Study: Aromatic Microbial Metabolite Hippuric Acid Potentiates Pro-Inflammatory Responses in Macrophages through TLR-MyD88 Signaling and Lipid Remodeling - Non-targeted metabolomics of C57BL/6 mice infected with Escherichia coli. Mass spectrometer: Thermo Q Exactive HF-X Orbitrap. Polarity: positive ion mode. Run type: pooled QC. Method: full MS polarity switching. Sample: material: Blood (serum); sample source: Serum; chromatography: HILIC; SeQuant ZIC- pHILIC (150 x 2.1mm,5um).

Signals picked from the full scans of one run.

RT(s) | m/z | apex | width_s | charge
1190 | 194.0851 | 3.2e6 | 9 | -
1191 | 88.0760 | 4.3e6 | 16 | -
1191 | 151.0969 | 2.9e6 | 10 | -
1192 | 114.0918 | 4.2e6 | 7 | -
1194 | 135.1021 | 5.0e6 | 8 | -
1195 | 172.1337 | 2.7e6 | 10 | -
1201 | 194.0852 | 2.8e6 | 6 | -
1201 | 152.1286 | 1.8e6 | 15 | -
1201 | 496.3409 | 3.7e5 | 7 | -
1202 | 114.0918 | 4.6e6 | 12 | -
1203 | 239.1397 | 4.6e6 | 13 | -
1203 | 151.0970 | 4.2e6 | 12 | -
1203 | 168.1236 | 2.7e6 | 24 | -
1204 | 130.1595 | 1.5e6 | 55 | -
1204 | 313.2855 | 3.2e5 | 21 | -
1206 | 279.1597 | 2.3e6 | 31 | -
1206 | 217.1077 | 2.3e6 | 50 | -
1210 | 135.1020 | 5.3e6 | 10 | -
1210 | 114.0918 | 4.7e6 | 15 | -
1211 | 152.1286 | 1.9e6 | 19 | -
1212 | 151.0970 | 4.7e6 | 12 | -
1212 | 168.1236 | 3.2e6 | 15 | -
1212 | 326.3788 | 1.3e6 | 20 | 1
1213 | 104.0710 | 5.7e6 | 9 | -
1217 | 88.0760 | 3.5e6 | 15 | -
1218 | 104.0710 | 5.2e6 | 7 | -
1220 | 151.0970 | 3.2e6 | 5 | -
1222 | 171.1133 | 2.4e6 | 6 | -
1223 | 239.1397 | 5.0e6 | 20 | -
1223 | 135.1020 | 4.8e6 | 8 | -
1224 | 151.0970 | 4.9e6 | 3 | -
1224 | 195.1233 | 3.8e6 | 37 | -
1226 | 172.1337 | 2.2e6 | 17 | -
1228 | 135.1020 | 5.0e6 | 13 | -
1228 | 104.0710 | 5.0e6 | 12 | -
1230 | 152.1286 | 1.7e6 | 9 | -
1231 | 88.0760 | 3.2e6 | 9 | -
1231 | 332.3319 | 3.7e5 | 35 | -
1234 | 239.1397 | 5.3e6 | 6 | -
1239 | 135.1021 | 4.8e6 | 10 | -
